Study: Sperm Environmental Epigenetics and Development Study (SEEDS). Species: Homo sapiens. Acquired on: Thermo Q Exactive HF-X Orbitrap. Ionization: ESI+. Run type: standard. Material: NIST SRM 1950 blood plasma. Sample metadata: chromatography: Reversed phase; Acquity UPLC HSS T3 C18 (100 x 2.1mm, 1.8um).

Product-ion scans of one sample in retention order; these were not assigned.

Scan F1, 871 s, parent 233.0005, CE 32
84.9597 200
99.0801 97
154.9323 127
155.0378 257
172.9434 120
173.0487 764
191.0594 159
201.0446 999
219.0262 172
219.0586 99

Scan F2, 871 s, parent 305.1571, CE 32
67.9350 131
201.8655 138
202.8738 383
203.8794 115
218.8687 552
219.8737 167
220.8841 615
276.8525 88
290.9621 164
305.1583 999

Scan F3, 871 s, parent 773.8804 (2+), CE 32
439.9144 510
584.9113 222
596.8908 224
598.8903 999
599.9012 232
612.8882 193
757.8657 329
758.8619 137
916.8542 306
917.8373 157

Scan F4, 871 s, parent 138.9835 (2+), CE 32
84.3903 999
117.8789 949
125.4410 957
267.5116 986

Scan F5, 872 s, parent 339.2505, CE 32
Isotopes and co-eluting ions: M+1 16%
339.2506 999
339.4013 7

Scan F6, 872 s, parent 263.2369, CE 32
67.0544 268
81.0700 485
95.0857 517
109.1012 420
119.0857 248
121.1013 364
133.1008 354
135.1170 273
147.1174 288
245.2264 999

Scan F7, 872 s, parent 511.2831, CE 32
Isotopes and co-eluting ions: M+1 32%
142.9387 999

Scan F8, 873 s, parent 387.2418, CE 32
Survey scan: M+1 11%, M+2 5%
319.1951 61
337.2051 285
355.2161 999
373.2271 345

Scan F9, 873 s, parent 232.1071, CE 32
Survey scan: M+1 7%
84.9598 20
100.1122 19
136.9218 17
143.0703 95
173.0486 32
186.9575 22
201.0444 40
217.0834 420
219.0249 18
232.1072 999

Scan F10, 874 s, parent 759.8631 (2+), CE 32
405.8742 119
439.9149 431
440.9133 95
453.9306 116
584.9081 113
598.8913 999
599.8917 349
600.8942 123
757.8682 252
920.8476 95

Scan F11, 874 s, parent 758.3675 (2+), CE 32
405.8731 169
435.9192 165
439.9155 356
594.9012 206
596.8946 349
598.8911 999
599.8974 273
612.9047 209
916.8478 263
917.8279 160

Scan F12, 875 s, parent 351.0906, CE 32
201.8646 49
202.8731 303
218.8681 283
219.8754 45
220.8840 252
258.8670 52
274.9805 93
304.9418 290
322.9556 343
351.0915 999

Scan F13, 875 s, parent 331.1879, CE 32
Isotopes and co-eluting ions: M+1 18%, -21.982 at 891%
80.9481 119
98.9846 999
174.9922 143
176.9894 165
275.1255 168
296.9501 141

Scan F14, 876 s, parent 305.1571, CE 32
67.9351 98
201.8660 152
202.8735 301
203.8801 115
218.8684 445
219.8755 152
220.8840 546
242.9045 72
290.9603 142
305.1601 999

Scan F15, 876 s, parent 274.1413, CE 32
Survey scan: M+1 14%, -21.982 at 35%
84.9590 564
182.9423 844
183.9124 883
201.9195 470
219.8659 623
220.8759 489
221.8845 806
227.9755 999
245.9829 469
256.1734 381

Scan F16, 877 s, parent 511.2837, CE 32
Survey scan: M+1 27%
80.9478 20
142.9387 999

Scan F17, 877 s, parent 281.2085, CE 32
57.0702 772
80.9488 669
81.0703 987
84.9597 662
95.0854 827
109.1022 711
165.0911 906
180.8895 814
208.8843 999
226.8924 762

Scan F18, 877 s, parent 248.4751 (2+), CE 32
99.0807 505
163.0404 451
170.9581 290
188.9689 607
202.8951 999
202.9830 524
206.9806 267
215.9397 280
216.0180 276
220.9066 900

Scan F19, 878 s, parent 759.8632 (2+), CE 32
405.8744 116
435.9197 101
439.9151 429
440.9185 101
453.9260 114
584.9045 108
598.8914 999
599.8928 351
600.8899 123
757.8672 270

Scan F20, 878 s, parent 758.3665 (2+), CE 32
405.8787 148
437.9197 135
439.9166 354
584.9022 141
596.8969 449
598.8915 999
599.8921 407
612.8990 142
755.8641 155
917.8416 160

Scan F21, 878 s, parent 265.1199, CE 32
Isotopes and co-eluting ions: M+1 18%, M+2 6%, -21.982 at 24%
81.0700 122
95.0858 158
96.9382 126
146.9752 207
202.9857 150
206.8683 126
208.8846 175
220.9959 191
227.9520 231
265.1191 999

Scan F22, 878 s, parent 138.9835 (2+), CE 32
66.3534 999

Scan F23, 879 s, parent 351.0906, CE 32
202.8733 292
218.8686 331
220.8837 304
274.9795 74
304.9423 304
307.1859 93
322.9554 455
337.1972 125
339.1668 80
351.0915 999

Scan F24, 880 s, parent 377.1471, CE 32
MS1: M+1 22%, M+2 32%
134.9588 300
150.9912 243
166.9865 457
194.9816 859
218.8679 186
257.2120 999
296.9519 214
299.0566 646
331.1452 356
349.4092 407

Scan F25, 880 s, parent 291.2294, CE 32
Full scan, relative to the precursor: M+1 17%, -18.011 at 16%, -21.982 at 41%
164.9212 110
176.0836 80
208.8851 101
218.8665 370
219.8742 79
220.8841 186
249.1872 185
259.1127 76
276.9455 83
291.2283 999

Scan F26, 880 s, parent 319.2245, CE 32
67.9350 102
201.8674 115
202.8736 405
218.8682 404
219.8739 108
220.8839 660
221.8852 102
291.1274 105
304.9388 207
319.2271 999

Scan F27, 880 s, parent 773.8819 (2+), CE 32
405.8734 160
439.9166 518
584.9168 235
596.8987 262
598.8910 999
599.8922 348
612.8914 204
757.8640 475
758.8577 161
916.8336 363

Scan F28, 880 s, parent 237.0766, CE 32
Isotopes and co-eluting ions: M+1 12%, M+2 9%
51.9402 149
73.0466 245
80.9477 207
99.0799 324
149.0579 220
197.9267 244
205.9900 300
208.0708 190
224.0650 999
224.9568 210

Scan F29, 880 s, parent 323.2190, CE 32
72.9374 259
84.9380 214
190.8724 405
206.8689 284
208.8839 999
218.8662 368
220.8851 262
224.8796 179
308.9341 812
323.2198 699

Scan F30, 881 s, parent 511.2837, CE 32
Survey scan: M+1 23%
142.9388 999
184.0727 25

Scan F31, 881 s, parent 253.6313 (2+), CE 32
84.9594 258
98.9843 304
129.5251 318
141.0550 337
157.5376 245
175.0071 236
184.0739 368
197.1172 999
240.1012 256
285.1739 375

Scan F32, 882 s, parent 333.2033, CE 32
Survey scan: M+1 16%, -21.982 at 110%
80.9480 560
98.9838 251
202.8757 356
218.8695 999
220.8860 514
275.0105 275

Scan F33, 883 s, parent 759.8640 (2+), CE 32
405.8746 107
435.9206 101
439.9156 392
453.9218 117
596.8951 171
597.9005 92
598.8909 999
599.8922 324
757.8667 278
920.8299 95

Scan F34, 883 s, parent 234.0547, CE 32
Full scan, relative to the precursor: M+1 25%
55.9348 189
72.9372 184
90.9478 147
102.9484 156
142.9790 177
145.0495 999
156.0424 159
173.0489 180
174.0517 365
202.0480 636

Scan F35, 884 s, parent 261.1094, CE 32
84.9599 445
102.9484 316
135.0132 999
153.0234 411
201.0440 422
214.9617 369
217.0367 271
220.8804 513
232.9675 286
247.0516 575

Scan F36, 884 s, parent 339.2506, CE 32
202.8734 288
203.8755 50
218.8693 120
219.8762 72
220.8854 258
304.9423 161
310.9286 212
322.9525 259
328.9440 91
339.2518 999

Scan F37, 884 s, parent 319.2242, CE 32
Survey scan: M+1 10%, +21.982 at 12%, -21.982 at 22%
67.9351 68
201.8665 79
202.8734 285
203.8790 70
218.8680 313
219.8712 75
220.8840 440
301.1443 57
304.9389 137
319.2263 999

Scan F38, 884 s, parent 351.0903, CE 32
201.8661 79
202.8734 325
218.8680 409
220.8842 338
274.9812 77
304.9424 362
319.2261 107
322.9568 472
336.9327 72
351.0907 999

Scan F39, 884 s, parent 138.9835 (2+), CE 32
52.9389 846
80.1465 876
113.4457 856
134.1889 864
141.5710 842
155.1316 828
180.0137 923
201.7357 999
207.2668 885
240.9949 899

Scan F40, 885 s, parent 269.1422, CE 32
56.9651 154
71.9520 47
80.9479 47
84.9598 45
109.1011 46
191.1797 41
210.9369 89
237.1170 216
255.1270 999
269.1397 122

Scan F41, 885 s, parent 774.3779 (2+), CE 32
439.9149 509
440.9142 179
584.9056 220
596.8885 238
598.8914 999
599.8945 545
757.8711 366
758.8744 285
916.8472 207
917.8499 265

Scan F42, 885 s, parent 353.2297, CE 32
80.9477 116
109.0989 49
164.9202 67
228.2127 46
255.1251 106
265.1487 167
266.9786 73
278.9888 51
324.9554 57
353.2329 999

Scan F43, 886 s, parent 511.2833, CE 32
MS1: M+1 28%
142.9387 999

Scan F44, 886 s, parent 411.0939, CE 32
396.0687 7
411.0939 999

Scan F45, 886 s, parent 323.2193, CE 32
72.9370 233
84.9374 192
190.8729 446
206.8681 245
208.8828 813
218.8645 394
220.8830 190
224.8787 177
308.9348 720
323.2168 999

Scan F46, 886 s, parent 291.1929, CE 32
84.9379 205
84.9601 183
164.9214 308
176.0785 254
208.8843 365
218.8668 999
219.8727 277
220.8826 428
249.1852 568
259.1165 336

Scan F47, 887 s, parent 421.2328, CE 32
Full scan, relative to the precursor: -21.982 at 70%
146.9820 763
221.0565 348
321.1412 999

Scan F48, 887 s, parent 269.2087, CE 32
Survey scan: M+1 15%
80.9477 6
84.9589 6
142.8313 5
175.0414 6
210.9364 18
237.0727 5
255.1264 15
269.2085 999

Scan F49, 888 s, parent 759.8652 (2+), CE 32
405.8752 104
435.9188 104
439.9159 337
453.9277 119
584.8990 88
596.8965 159
598.8915 999
599.8912 327
757.8657 237
920.8414 87

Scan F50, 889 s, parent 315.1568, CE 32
80.9481 258
187.1115 282
245.0770 973
301.0609 999

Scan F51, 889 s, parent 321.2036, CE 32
80.9474 588
188.8767 471
204.8743 901
206.8883 562
222.8847 731
233.0681 593
245.1496 526
257.1060 999
289.1769 832
306.9407 793

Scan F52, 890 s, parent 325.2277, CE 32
176.1071 591
202.8735 337
218.8682 182
220.8856 304
278.9424 98
290.9599 160
296.9529 280
308.9698 163
314.9616 127
325.2298 999

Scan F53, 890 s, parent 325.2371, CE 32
80.9479 242
176.1073 999
202.8723 544
218.8676 348
220.8842 555
278.9391 216
290.9624 283
296.9532 597
308.9704 403
314.9631 273

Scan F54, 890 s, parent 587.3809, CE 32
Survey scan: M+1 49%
70.0656 339
80.9484 475
167.9787 258
301.1530 314
302.7933 431
377.8430 285
587.3726 999

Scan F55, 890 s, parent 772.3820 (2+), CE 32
439.9167 541
584.9040 239
594.8959 184
596.8961 434
598.8918 999
599.8950 199
612.8939 181
743.8798 228
757.8596 422
914.8601 177

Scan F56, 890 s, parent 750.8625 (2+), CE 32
303.8027 345
439.9162 631
596.8868 260
598.8971 999
599.9062 343
1113.8693 226

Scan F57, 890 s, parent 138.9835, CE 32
53.0093 859
67.0091 798
70.9891 759
97.9602 999
118.0299 913

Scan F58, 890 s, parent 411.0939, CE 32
80.9478 20
104.9526 11
164.9213 12
353.7117 13
379.2511 24
411.0931 999

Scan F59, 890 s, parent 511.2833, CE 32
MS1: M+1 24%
142.9387 999
511.2835 38

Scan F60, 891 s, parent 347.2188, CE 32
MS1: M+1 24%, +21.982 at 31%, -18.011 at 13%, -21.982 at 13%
80.9479 194
88.0217 312
116.0529 999
189.0443 138
233.0686 405
251.0794 141
252.7483 135
315.1785 193

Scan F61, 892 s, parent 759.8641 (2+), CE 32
405.8716 101
435.9230 100
439.9158 351
453.9293 130
584.9067 86
596.8938 180
598.8906 999
599.8917 310
757.8666 246
920.8389 114

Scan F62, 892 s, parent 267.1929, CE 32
80.9478 745
81.0704 785
95.0854 999
104.9491 630
106.9643 923
109.1015 875
206.9264 786
220.9554 654
222.8853 800
238.9674 814

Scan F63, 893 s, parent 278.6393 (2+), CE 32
57.0701 242
81.0701 234
95.0857 343
109.1017 187
149.0235 999
240.0991 238
256.0163 183
278.6399 194
314.0296 214
317.1798 235

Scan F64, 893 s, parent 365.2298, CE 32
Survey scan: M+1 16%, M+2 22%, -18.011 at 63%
80.9474 167
202.8739 236
218.8681 654
220.8851 243
227.1526 84
318.9194 220
333.1699 114
336.9326 999
337.9333 122
351.1777 117

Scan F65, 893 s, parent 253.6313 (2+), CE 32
104.1072 198
112.9913 170
129.5246 302
148.5324 999
157.5377 752
164.5454 157
184.0736 313
197.1173 190
244.6267 179
253.6315 406

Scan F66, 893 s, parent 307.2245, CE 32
80.9476 189
81.0708 138
202.8750 249
204.8747 174
206.8907 125
218.8688 255
220.8797 348
222.8827 278
278.8481 129
307.2287 999

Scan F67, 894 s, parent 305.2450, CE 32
67.9351 266
201.8647 253
202.8732 701
203.8795 194
218.8685 862
219.8757 287
220.8838 999
234.9005 210
290.9629 250
305.2434 962

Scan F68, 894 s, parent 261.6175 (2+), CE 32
57.0701 403
71.0857 368
95.0858 436
104.1073 434
135.0139 393
149.5493 881
247.0506 297
256.0030 999
312.0326 485
330.0417 425

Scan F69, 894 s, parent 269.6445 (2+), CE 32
104.1071 146
112.9911 113
129.5246 206
148.5324 811
157.5377 574
164.5458 110
184.0736 218
244.6262 218
253.6313 999
254.1333 195

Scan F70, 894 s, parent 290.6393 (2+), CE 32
86.0965 225
104.1072 311
148.5325 421
157.5377 263
184.0738 419
240.0999 704
253.6223 202
281.6346 213
290.6394 999
341.1788 889

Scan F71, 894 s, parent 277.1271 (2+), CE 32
57.0703 505
95.0856 482
121.1014 597
135.1168 421
149.5491 468
235.1688 730
256.0026 999
261.6152 519
312.0281 493
330.0402 449

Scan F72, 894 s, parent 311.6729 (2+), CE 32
57.0702 999
69.0700 306
71.0857 764
77.8174 235
81.0701 264
83.0855 311
85.1013 484
95.0857 433
97.1012 260
253.6323 219

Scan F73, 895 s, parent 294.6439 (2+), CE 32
57.0703 345
71.0857 281
81.0703 245
95.0853 336
211.2054 260
240.0984 243
256.0248 508
277.2164 999
314.0298 975
332.0405 300

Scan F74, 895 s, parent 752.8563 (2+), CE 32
279.8082 110
297.8174 122
405.8780 141
439.9149 607
440.9217 175
598.8928 999
599.8946 385
600.9088 109
757.8594 127
814.7680 157

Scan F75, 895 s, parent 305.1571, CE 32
67.9350 123
201.8653 136
202.8736 373
203.8776 93
218.8684 448
219.8744 170
220.8844 526
234.9001 101
290.9630 150
305.1590 999

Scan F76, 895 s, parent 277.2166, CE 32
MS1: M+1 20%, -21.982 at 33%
67.0544 128
79.0543 105
81.0700 134
93.0700 202
95.0856 108
107.0857 162
121.1013 535
135.1169 342
149.1326 91
277.2185 999

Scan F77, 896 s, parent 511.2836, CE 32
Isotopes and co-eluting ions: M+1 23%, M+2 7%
142.9386 999

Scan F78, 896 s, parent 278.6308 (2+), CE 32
67.0544 301
81.0701 398
93.0698 355
95.0856 462
107.0855 295
121.1014 679
122.1046 635
135.1166 451
136.1207 438
149.0236 999

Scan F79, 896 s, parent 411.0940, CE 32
80.9479 32
351.1802 27
361.4464 21
379.2118 18
411.0931 999

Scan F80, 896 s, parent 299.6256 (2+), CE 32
141.0914 999
184.0735 444
199.8884 340
211.1332 968
216.8917 358
255.8608 504
271.8580 286
283.0493 294
285.0282 375
302.0633 286

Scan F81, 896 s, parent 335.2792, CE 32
89.0593 999

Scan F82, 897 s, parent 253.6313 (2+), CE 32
57.0701 227
84.9594 203
95.0849 174
98.9842 313
109.1010 167
141.0547 377
148.5327 205
157.5371 159
175.0058 246
197.1174 999

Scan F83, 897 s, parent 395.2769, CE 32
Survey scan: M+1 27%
80.9480 6
395.2774 999

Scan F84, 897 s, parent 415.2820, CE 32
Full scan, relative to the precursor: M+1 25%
397.3170 6
415.2822 999

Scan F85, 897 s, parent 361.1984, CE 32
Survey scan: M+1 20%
80.9474 6
237.9362 5
302.7963 10
329.2034 9
347.2079 5
361.1966 999

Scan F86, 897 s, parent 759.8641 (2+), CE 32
405.8734 114
435.9211 116
439.9158 327
453.9300 120
584.9011 96
596.8952 175
598.8911 999
599.8919 320
757.8653 225
920.8391 117

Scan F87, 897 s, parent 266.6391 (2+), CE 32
86.0965 237
129.5246 548
148.5323 813
157.5375 680
184.0737 524
240.0994 999
257.6339 243
266.6392 959
293.1779 675
311.1892 755

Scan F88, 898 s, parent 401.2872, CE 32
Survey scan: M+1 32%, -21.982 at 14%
59.0672 5
80.9484 9
401.2881 999

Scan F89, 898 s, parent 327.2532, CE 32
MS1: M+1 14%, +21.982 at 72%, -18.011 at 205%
80.9479 85
81.0695 49
95.0857 52
97.1006 53
98.9842 999
121.1002 50
174.9923 249
249.2208 45
277.2143 43
313.2047 77

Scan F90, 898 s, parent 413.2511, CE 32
80.9475 135
91.0543 312
91.1270 106
128.9989 105
158.1524 89
171.0048 169
189.0157 297
301.1412 999

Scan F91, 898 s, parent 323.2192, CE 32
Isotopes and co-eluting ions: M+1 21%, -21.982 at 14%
72.9372 51
84.9374 43
190.8726 89
206.8682 48
208.8837 172
218.8666 76
220.8844 42
290.9268 36
308.9373 131
323.2183 999

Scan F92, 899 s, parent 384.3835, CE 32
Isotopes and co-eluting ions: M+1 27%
57.0703 32
71.0856 28
72.0810 43
80.9477 36
100.1121 481
118.1226 102
265.1516 18
283.1606 30
311.2947 536
384.3878 999

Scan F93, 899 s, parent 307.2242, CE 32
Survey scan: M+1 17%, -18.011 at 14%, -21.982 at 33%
84.9601 59
149.0244 55
202.8724 66
204.8732 54
220.8798 119
221.8801 49
222.8834 92
278.8506 53
289.2117 78
307.2216 999

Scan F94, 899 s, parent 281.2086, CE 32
57.0698 670
80.9472 616
81.0692 546
84.9595 580
95.0856 815
165.0899 999
180.8878 909
208.8831 906
226.8896 619
245.2241 550

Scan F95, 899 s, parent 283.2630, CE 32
57.0704 772
69.0700 658
81.0702 775
83.0857 668
84.9596 758
95.0856 999
97.1010 538
107.0858 544
109.1011 878
135.1170 613

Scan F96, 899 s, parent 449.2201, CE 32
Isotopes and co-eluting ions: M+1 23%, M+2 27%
80.9483 999
105.9192 430
402.0689 517

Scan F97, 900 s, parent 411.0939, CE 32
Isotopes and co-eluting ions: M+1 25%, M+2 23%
80.9479 36
84.0811 24
197.0508 19
216.0729 18
402.9966 23
411.0939 999

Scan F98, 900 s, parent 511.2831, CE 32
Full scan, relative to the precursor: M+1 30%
142.9388 999
217.0324 67
335.2927 100

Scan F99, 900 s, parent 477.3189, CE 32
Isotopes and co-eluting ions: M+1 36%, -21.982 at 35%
53.0322 35
53.0374 22
80.9479 27
107.0491 34
164.9189 18
293.7953 16
395.9443 18
445.2617 21
477.3191 999

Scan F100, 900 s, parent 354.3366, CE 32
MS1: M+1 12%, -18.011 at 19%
69.0704 620
73.0466 577
80.9476 709
81.0700 564
83.0858 869
95.0854 787
97.1017 685
111.1173 574
285.0090 999
354.3317 770
